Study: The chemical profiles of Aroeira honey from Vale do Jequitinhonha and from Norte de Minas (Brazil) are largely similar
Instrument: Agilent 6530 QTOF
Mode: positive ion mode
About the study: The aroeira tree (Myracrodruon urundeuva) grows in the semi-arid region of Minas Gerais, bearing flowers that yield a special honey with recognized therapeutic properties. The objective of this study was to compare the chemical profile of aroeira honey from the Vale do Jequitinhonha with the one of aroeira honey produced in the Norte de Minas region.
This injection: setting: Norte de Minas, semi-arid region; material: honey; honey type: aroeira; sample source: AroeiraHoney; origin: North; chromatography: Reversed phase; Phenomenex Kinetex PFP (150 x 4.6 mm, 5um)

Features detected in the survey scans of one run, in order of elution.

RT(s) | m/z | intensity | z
180 | 114.969 | 1.2e3 | -
181 | 317.086 | 3.3e3 | -
181 | 138.965 | 1.5e3 | -
181 | 111.980 | 9.9e2 | -
181 | 329.086 | 2.3e3 | -
181 | 292.141 | 1.6e3 | -
181 | 111.046 | 1.4e3 | -
181 | 231.048 | 1.2e3 | -
181 | 280.994 | 9.6e2 | -
181 | 153.054 | 9.2e2 | -
182 | 333.114 | 1.3e3 | -
182 | 202.108 | 1.0e3 | -
182 | 331.104 | 9.3e2 | -
182 | 305.083 | 3.1e3 | 1
182 | 241.027 | 1.4e3 | -
182 | 302.087 | 1.2e3 | -
182 | 246.133 | 9.8e2 | -
182 | 294.108 | 9.5e2 | -
183 | 146.090 | 2.3e3 | -
183 | 219.050 | 1.8e3 | -
183 | 198.968 | 1.5e3 | -
183 | 241.942 | 1.5e3 | -
183 | 479.045 | 1.2e3 | -
183 | 436.062 | 9.4e2 | -
184 | 281.073 | 1.4e3 | -
184 | 382.083 | 1.1e3 | -
184 | 109.942 | 1.0e3 | -
184 | 377.108 | 1.5e3 | -
184 | 144.981 | 1.5e3 | -
185 | 416.153 | 3.1e3 | -
185 | 302.145 | 2.8e3 | -
185 | 261.094 | 2.3e3 | -
185 | 322.150 | 1.3e3 | -
185 | 288.106 | 1.3e3 | -
185 | 109.944 | 9.9e2 | -
185 | 376.161 | 3.0e3 | -
185 | 259.082 | 1.5e3 | -
185 | 244.940 | 1.4e3 | -
185 | 249.043 | 1.3e3 | -
185 | 361.162 | 1.1e3 | -
185 | 287.196 | 1.0e3 | -
185 | 168.957 | 9.6e2 | -
186 | 218.103 | 3.3e3 | 1
186 | 229.120 | 1.1e3 | -
186 | 129.011 | 1.1e3 | -
186 | 246.137 | 1.2e3 | -
187 | 239.017 | 1.7e3 | -
187 | 314.086 | 1.4e3 | -
187 | 109.050 | 1.3e3 | -
187 | 174.112 | 1.1e3 | -
187 | 261.029 | 1.1e3 | -
187 | 378.174 | 1.0e3 | -
187 | 276.142 | 1.0e3 | -
187 | 235.010 | 9.5e2 | -
187 | 298.114 | 3.0e3 | -
187 | 415.073 | 1.6e3 | -
187 | 128.108 | 1.5e3 | -
187 | 200.043 | 1.2e3 | -
187 | 175.018 | 1.0e3 | -
187 | 142.944 | 9.1e2 | -
188 | 156.103 | 1.8e3 | -
188 | 152.056 | 9.7e2 | -
188 | 187.060 | 9.7e2 | -
188 | 141.006 | 1.4e3 | -
188 | 272.966 | 1.3e3 | -
188 | 185.091 | 1.2e3 | -
188 | 196.952 | 1.1e3 | -
188 | 264.995 | 1.1e3 | -
188 | 167.079 | 1.0e3 | -
188 | 276.998 | 9.1e2 | -
188 | 168.067 | 9.1e2 | -
189 | 160.098 | 1.2e3 | -
189 | 242.064 | 9.9e2 | -
189 | 305.125 | 9.3e2 | -
189 | 302.132 | 3.1e3 | -
189 | 110.009 | 1.1e3 | -
189 | 205.067 | 9.3e2 | -
190 | 161.066 | 2.6e3 | -
190 | 114.093 | 1.4e3 | -
190 | 276.145 | 1.4e3 | -
190 | 292.112 | 1.3e3 | -
190 | 258.135 | 1.1e3 | -
190 | 198.113 | 1.9e3 | -
190 | 112.956 | 1.4e3 | -
191 | 234.989 | 1.5e3 | -
191 | 167.030 | 1.1e3 | -
191 | 110.011 | 9.6e2 | -
191 | 111.043 | 1.2e3 | -
191 | 256.995 | 9.7e2 | -
192 | 140.986 | 1.9e3 | -
192 | 415.080 | 1.5e3 | -
192 | 212.925 | 1.2e3 | -
192 | 272.065 | 9.3e2 | -
192 | 236.097 | 2.0e3 | -
192 | 174.992 | 1.3e3 | -
192 | 146.082 | 1.1e3 | -
193 | 144.065 | 2.8e3 | -
193 | 185.041 | 1.7e3 | -
193 | 305.084 | 1.6e3 | -
193 | 305.122 | 1.1e3 | -
193 | 134.894 | 1.5e3 | -
193 | 399.083 | 9.7e2 | -
194 | 198.967 | 1.3e3 | -
194 | 273.099 | 1.1e3 | -
194 | 127.073 | 1.1e3 | -
194 | 349.073 | 1.0e3 | -
194 | 137.964 | 9.9e2 | -
195 | 152.071 | 2.0e3 | -
195 | 104.009 | 1.1e3 | -
195 | 105.033 | 9.4e2 | -
195 | 156.102 | 3.3e3 | -
195 | 121.029 | 3.1e3 | -
195 | 174.113 | 2.9e3 | -
195 | 122.097 | 2.2e3 | -
195 | 109.944 | 1.9e3 | -
195 | 122.965 | 1.4e3 | -
195 | 125.927 | 1.1e3 | -
195 | 113.060 | 1.1e3 | -
195 | 419.314 | 9.9e2 | -
196 | 138.091 | 2.3e3 | -
196 | 329.169 | 1.6e3 | -
196 | 279.161 | 1.4e3 | -
196 | 138.053 | 1.3e3 | -
196 | 166.958 | 1.2e3 | -
196 | 142.994 | 1.2e3 | -
196 | 114.997 | 1.1e3 | -
196 | 363.085 | 1.1e3 | -
196 | 162.112 | 1.0e3 | -
196 | 333.080 | 1.0e3 | -
196 | 246.134 | 1.6e3 | -
196 | 128.987 | 1.1e3 | -
197 | 219.135 | 1.2e3 | -
197 | 442.191 | 1.2e3 | -
197 | 250.088 | 1.1e3 | -
197 | 130.052 | 1.1e3 | -
197 | 167.034 | 2.1e3 | -
197 | 361.109 | 1.6e3 | -
197 | 303.146 | 1.3e3 | -
197 | 193.933 | 9.9e2 | -
197 | 415.073 | 9.6e2 | -
198 | 174.991 | 2.0e3 | -
198 | 127.074 | 1.3e3 | -
198 | 441.298 | 1.2e3 | -
198 | 114.066 | 1.1e3 | -
198 | 497.144 | 9.3e2 | -
198 | 190.144 | 3.0e3 | -
198 | 142.948 | 1.2e3 | -
198 | 182.082 | 1.2e3 | -
198 | 141.001 | 1.1e3 | -
198 | 116.930 | 9.7e2 | -
199 | 199.056 | 9.5e2 | -
199 | 109.102 | 9.3e2 | -
199 | 110.009 | 1.1e3 | -
199 | 317.081 | 1.0e3 | -
199 | 207.027 | 9.6e2 | -
200 | 259.080 | 2.8e3 | -
200 | 142.087 | 1.3e3 | -
200 | 464.369 | 1.3e3 | -
200 | 339.129 | 1.0e3 | -
200 | 142.907 | 9.5e2 | -
200 | 143.032 | 1.1e3 | -
201 | 217.068 | 2.0e3 | -
202 | 198.970 | 1.4e3 | -
202 | 185.042 | 1.3e3 | -
202 | 173.011 | 1.0e3 | -
202 | 232.132 | 3.5e3 | -
202 | 307.082 | 3.3e3 | -
202 | 312.113 | 3.2e3 | -
202 | 188.129 | 2.7e3 | -
202 | 451.142 | 2.6e3 | -
202 | 319.100 | 2.5e3 | -
202 | 292.148 | 2.5e3 | -
202 | 437.130 | 2.4e3 | -
202 | 247.046 | 2.3e3 | -
202 | 398.202 | 2.2e3 | -
202 | 424.182 | 2.1e3 | -
202 | 180.068 | 2.1e3 | -
202 | 333.115 | 2.0e3 | -
202 | 344.135 | 2.0e3 | -
202 | 105.038 | 1.9e3 | -
202 | 140.986 | 1.8e3 | -
202 | 317.121 | 1.7e3 | -
202 | 182.997 | 1.4e3 | -
202 | 287.074 | 1.4e3 | -
202 | 276.144 | 1.4e3 | -
202 | 123.047 | 1.3e3 | -
202 | 298.996 | 1.2e3 | -
202 | 390.139 | 1.1e3 | -
202 | 200.127 | 9.6e2 | -
203 | 442.194 | 3.7e3 | -
203 | 214.108 | 3.3e3 | -
203 | 293.056 | 2.8e3 | -
203 | 226.071 | 2.8e3 | -
203 | 346.112 | 2.8e3 | -
203 | 296.075 | 2.6e3 | -
203 | 331.099 | 1.9e3 | -
203 | 361.111 | 1.9e3 | -
203 | 376.161 | 1.9e3 | -
203 | 318.154 | 1.6e3 | -
203 | 377.106 | 1.5e3 | -
203 | 360.165 | 1.5e3 | -
203 | 275.109 | 1.5e3 | -
203 | 182.085 | 1.4e3 | -
203 | 509.147 | 1.4e3 | -
203 | 283.028 | 1.4e3 | -
203 | 108.046 | 1.4e3 | -
203 | 252.958 | 1.3e3 | -
203 | 342.150 | 1.2e3 | -
203 | 330.054 | 1.1e3 | -
203 | 199.108 | 1.1e3 | -
203 | 174.113 | 1.1e3 | -
203 | 304.137 | 9.2e2 | -
203 | 423.146 | 9.2e2 | -
203 | 114.056 | 3.3e3 | -
203 | 274.095 | 3.0e3 | -
203 | 160.133 | 2.5e3 | -
203 | 276.091 | 2.1e3 | -
203 | 247.078 | 2.1e3 | -
203 | 216.981 | 1.9e3 | -
203 | 158.154 | 1.8e3 | -
203 | 317.087 | 1.7e3 | -
203 | 100.956 | 1.5e3 | -
203 | 476.139 | 1.5e3 | -
203 | 102.128 | 1.2e3 | -
203 | 377.142 | 9.8e2 | -
204 | 303.107 | 1.9e3 | -
204 | 107.050 | 1.1e3 | -
204 | 109.944 | 2.5e3 | -
204 | 152.071 | 1.8e3 | -
204 | 345.059 | 1.6e3 | -
205 | 393.298 | 3.4e3 | 1
205 | 122.097 | 2.3e3 | -
205 | 329.173 | 1.9e3 | -
205 | 125.928 | 1.3e3 | -
205 | 167.032 | 1.3e3 | -
205 | 415.078 | 9.5e2 | -
205 | 124.963 | 9.3e2 | -
205 | 122.966 | 3.1e3 | -
205 | 254.996 | 1.5e3 | -
205 | 212.091 | 1.4e3 | -
205 | 435.056 | 1.1e3 | -
205 | 137.964 | 1.0e3 | -
206 | 186.113 | 1.7e3 | -
206 | 140.107 | 3.6e3 | -
206 | 316.994 | 2.0e3 | -
206 | 407.120 | 1.5e3 | -
206 | 172.099 | 1.5e3 | -
206 | 136.063 | 1.2e3 | -
206 | 188.126 | 1.0e3 | -
207 | 111.045 | 1.5e3 | -
207 | 441.802 | 1.2e3 | -
207 | 382.148 | 1.2e3 | -
208 | 116.071 | 2.6e3 | -
208 | 116.930 | 1.5e3 | -
208 | 166.959 | 1.6e3 | -
209 | 204.057 | 1.7e3 | -
209 | 175.026 | 1.4e3 | -
209 | 353.305 | 1.2e3 | -
209 | 303.066 | 9.8e2 | -
209 | 180.976 | 1.5e3 | -
210 | 441.298 | 1.2e3 | -
210 | 245.065 | 1.2e3 | -
210 | 141.960 | 1.1e3 | -
210 | 196.956 | 1.1e3 | -
210 | 112.993 | 9.3e2 | -
210 | 187.016 | 9.6e2 | -
211 | 219.047 | 2.3e3 | -
211 | 231.082 | 1.3e3 | -
211 | 145.008 | 9.9e2 | -
212 | 100.933 | 2.0e3 | -
212 | 112.957 | 1.3e3 | -
212 | 145.050 | 1.0e3 | -
212 | 102.946 | 1.0e3 | -
212 | 152.982 | 1.9e3 | -
212 | 144.103 | 1.2e3 | -
213 | 270.970 | 1.3e3 | -
213 | 109.944 | 2.2e3 | -
213 | 125.928 | 1.2e3 | -
214 | 140.958 | 1.9e3 | -
214 | 126.968 | 1.5e3 | -
214 | 255.269 | 1.3e3 | -
214 | 303.147 | 1.0e3 | -
214 | 122.098 | 2.4e3 | -
214 | 315.157 | 1.9e3 | -
214 | 353.303 | 1.3e3 | -
214 | 125.024 | 1.2e3 | -
215 | 114.947 | 1.3e3 | -
215 | 219.143 | 1.2e3 | -
215 | 271.265 | 1.1e3 | -
215 | 150.945 | 9.2e2 | -
216 | 138.964 | 3.0e3 | -
216 | 152.983 | 1.4e3 | -
216 | 392.289 | 1.2e3 | -
216 | 254.993 | 1.1e3 | -
216 | 179.071 | 1.1e3 | -
216 | 142.991 | 9.2e2 | -
217 | 144.066 | 1.7e3 | -
217 | 245.071 | 1.1e3 | -
217 | 141.958 | 1.1e3 | -
217 | 279.159 | 2.0e3 | -
218 | 105.034 | 1.1e3 | -
218 | 135.080 | 1.4e3 | -
218 | 115.041 | 1.2e3 | -
218 | 152.980 | 1.1e3 | -
218 | 196.953 | 9.8e2 | -
219 | 240.943 | 2.4e3 | -
219 | 241.944 | 2.3e3 | -
219 | 383.148 | 1.2e3 | -
219 | 441.801 | 1.1e3 | -
220 | 394.304 | 1.2e3 | -
220 | 347.100 | 1.1e3 | -
220 | 314.085 | 2.4e3 | -
220 | 109.102 | 1.1e3 | -
220 | 198.930 | 1.0e3 | -
221 | 110.069 | 1.6e3 | -
221 | 329.171 | 1.5e3 | -
221 | 151.030 | 1.1e3 | -
221 | 393.138 | 3.6e3 | -
221 | 391.285 | 3.0e3 | -
221 | 122.097 | 2.0e3 | -
221 | 109.944 | 1.5e3 | -
221 | 114.065 | 1.3e3 | -
221 | 273.185 | 1.1e3 | -
221 | 125.927 | 1.1e3 | -
222 | 324.155 | 1.5e3 | -
222 | 127.073 | 1.4e3 | -
222 | 175.919 | 9.1e2 | -
222 | 161.059 | 2.5e3 | -
222 | 238.074 | 9.9e2 | -
223 | 130.050 | 1.5e3 | -
225 | 232.134 | 3.7e3 | -
225 | 315.156 | 1.3e3 | -
225 | 394.300 | 1.1e3 | -
225 | 193.931 | 1.0e3 | -
225 | 381.093 | 9.4e2 | -
225 | 244.942 | 1.7e3 | -
225 | 143.026 | 9.6e2 | -
226 | 303.071 | 1.3e3 | -
227 | 146.082 | 9.6e2 | -
227 | 128.071 | 3.0e3 | -
227 | 142.906 | 1.3e3 | -
227 | 126.966 | 1.2e3 | -
228 | 141.002 | 1.6e3 | -
228 | 137.966 | 1.4e3 | -
228 | 122.055 | 1.2e3 | -
228 | 241.028 | 1.1e3 | -
229 | 279.162 | 1.4e3 | -
229 | 353.304 | 1.3e3 | -
229 | 289.090 | 1.7e3 | -
229 | 116.071 | 1.4e3 | -
229 | 236.152 | 1.3e3 | -
230 | 265.021 | 2.0e3 | -
230 | 110.009 | 1.4e3 | -
230 | 126.949 | 1.1e3 | -
230 | 382.148 | 1.1e3 | -
230 | 144.980 | 1.1e3 | -
230 | 223.064 | 9.8e2 | -
230 | 158.997 | 9.7e2 | -
231 | 110.071 | 1.8e3 | -
231 | 115.039 | 1.5e3 | -
231 | 329.171 | 1.4e3 | -
231 | 218.931 | 1.1e3 | -
231 | 207.031 | 9.8e2 | -
231 | 130.995 | 9.4e2 | -
232 | 166.961 | 1.4e3 | -
232 | 270.968 | 1.0e3 | -
232 | 422.327 | 9.4e2 | -
232 | 151.031 | 9.2e2 | -
232 | 114.948 | 1.3e3 | -
232 | 112.997 | 1.1e3 | -
233 | 241.025 | 1.1e3 | -
233 | 179.069 | 1.0e3 | -
233 | 126.969 | 9.8e2 | -
234 | 276.115 | 3.3e3 | -
234 | 244.942 | 1.5e3 | -
235 | 122.965 | 2.0e3 | -
235 | 152.070 | 1.3e3 | -
235 | 315.158 | 1.3e3 | -
235 | 254.996 | 1.2e3 | -
235 | 381.099 | 9.3e2 | -
235 | 186.112 | 9.1e2 | -
235 | 121.029 | 2.9e3 | -
235 | 122.097 | 2.4e3 | -
235 | 297.241 | 2.1e3 | -
235 | 109.944 | 1.9e3 | -
235 | 125.929 | 1.4e3 | -
235 | 129.055 | 1.1e3 | -
236 | 157.008 | 1.7e3 | -
236 | 105.034 | 1.2e3 | -
236 | 113.059 | 9.4e2 | -
236 | 303.147 | 9.3e2 | -
236 | 315.156 | 1.7e3 | -
236 | 130.050 | 1.2e3 | -
236 | 271.265 | 1.2e3 | -
236 | 175.919 | 1.1e3 | -
236 | 116.933 | 9.8e2 | -
237 | 149.060 | 2.0e3 | -
238 | 144.066 | 1.6e3 | -
238 | 273.187 | 1.2e3 | -
238 | 441.805 | 9.6e2 | -
